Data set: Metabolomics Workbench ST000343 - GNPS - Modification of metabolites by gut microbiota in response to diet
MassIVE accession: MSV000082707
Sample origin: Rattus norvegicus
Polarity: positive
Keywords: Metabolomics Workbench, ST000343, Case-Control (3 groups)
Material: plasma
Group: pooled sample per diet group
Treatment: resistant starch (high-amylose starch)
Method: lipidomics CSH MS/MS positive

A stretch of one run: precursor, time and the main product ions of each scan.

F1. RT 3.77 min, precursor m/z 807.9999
strong (>30%): 808.004
medium (5-30%): 65.006 186.051 197.861 209.791 212.245 216.999 246.301 247.173 260.747 274.265 275.808 277.928 319.029 326.874 377.293 389.825 413.327 422.836 432.987 441.660 450.528 538.806 560.119 575.353 588.027 620.643 632.384 658.640 675.494 677.780 734.018 804.204

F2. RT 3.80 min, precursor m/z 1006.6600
strong (>30%): 415.172 599.319 691.308 709.320 765.374 1006.653
medium (5-30%): 301.928 321.120 328.302 377.182 377.225 471.227 525.249 526.491 543.280 581.306 584.351 635.244 653.245 654.263 673.694 675.316 691.363 691.458 693.365 709.624 710.326 710.412 711.894 731.378 732.419 747.389 803.388 821.469 859.483 910.700

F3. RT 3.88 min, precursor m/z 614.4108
strong (>30%): 614.403
medium (5-30%): 99.067 115.086 154.886 232.260 265.259 266.291 307.711 310.003 314.112 378.936 392.425 416.720 429.122 434.039 499.651 502.518 516.678 544.446 578.385 585.021 601.995 603.574

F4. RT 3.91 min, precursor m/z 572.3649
strong (>30%): 89.056 178.997 301.257 373.275 572.359
medium (5-30%): 105.988 133.098 138.168 147.847 182.101 197.030 215.113 232.803 284.087 310.847 330.183 354.151 451.525 452.396 492.196 500.257 535.547 538.180 542.439 554.357 554.399

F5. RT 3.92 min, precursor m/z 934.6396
strong (>30%): 471.240 527.297 581.230 637.300 675.354 693.367 731.406 749.427
medium (5-30%): 331.250 415.178 436.761 527.559 528.296 563.227 581.442 582.038 582.068 582.257 583.398 583.984 619.290 632.512 637.442 639.424 640.534 675.452 693.284 693.474 698.549 706.227 749.555 805.478 843.521
weak (<5%): 259.174 563.334 583.345

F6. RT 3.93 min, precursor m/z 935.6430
strong (>30%): 415.167 471.229 472.238 527.297 581.236 637.290 675.358 694.376 750.433
medium (5-30%): 203.110 416.182 418.260 471.282 489.250 528.307 563.216 581.358 582.242 583.345 584.372 619.287 620.285 631.777 638.292 639.419 640.420 675.444 676.150 676.362 693.344 731.425 732.411 732.483 749.422 787.470 788.513

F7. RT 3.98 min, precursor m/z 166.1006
strong (>30%): 78.036
medium (5-30%): 77.048 78.072 83.056 93.055 124.084 124.126 137.819

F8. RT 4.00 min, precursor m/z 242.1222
strong (>30%): 106.071 143.036 199.104
medium (5-30%): 52.998 73.970 77.040 79.053 80.083 92.050 106.097 119.061 143.075 159.024 175.039 175.086 195.067 214.905 218.185

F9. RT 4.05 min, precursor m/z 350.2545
strong (>30%): 87.062 115.092
medium (5-30%): 45.034 46.975 66.038 98.026 115.057 115.130 117.074 154.172 189.839 233.093 237.950 255.762 288.953 308.831 333.701 334.373

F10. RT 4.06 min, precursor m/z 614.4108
strong (>30%): 614.405
medium (5-30%): 79.023 89.098 128.085 136.959 150.944 170.022 200.894 235.198 266.312 290.733 308.337 315.030 317.023 326.759 333.145 341.086 344.043 376.767 387.085 463.828 466.480 469.735 474.353 483.579 499.677

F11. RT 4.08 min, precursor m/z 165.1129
strong (>30%): 66.034
medium (5-30%): 43.031 43.061 59.887 73.970 74.921 90.011 92.105 107.049 141.171

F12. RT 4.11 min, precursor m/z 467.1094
strong (>30%): 98.092 101.110 140.135 140.163 159.961 173.972 187.985 199.989 200.026 202.010 202.048 228.023 263.024 330.018 400.868 403.153 411.040 411.072
medium (5-30%): 128.150 145.946 157.081 188.031 188.062 227.007 227.036 346.098 348.131 450.158 457.013
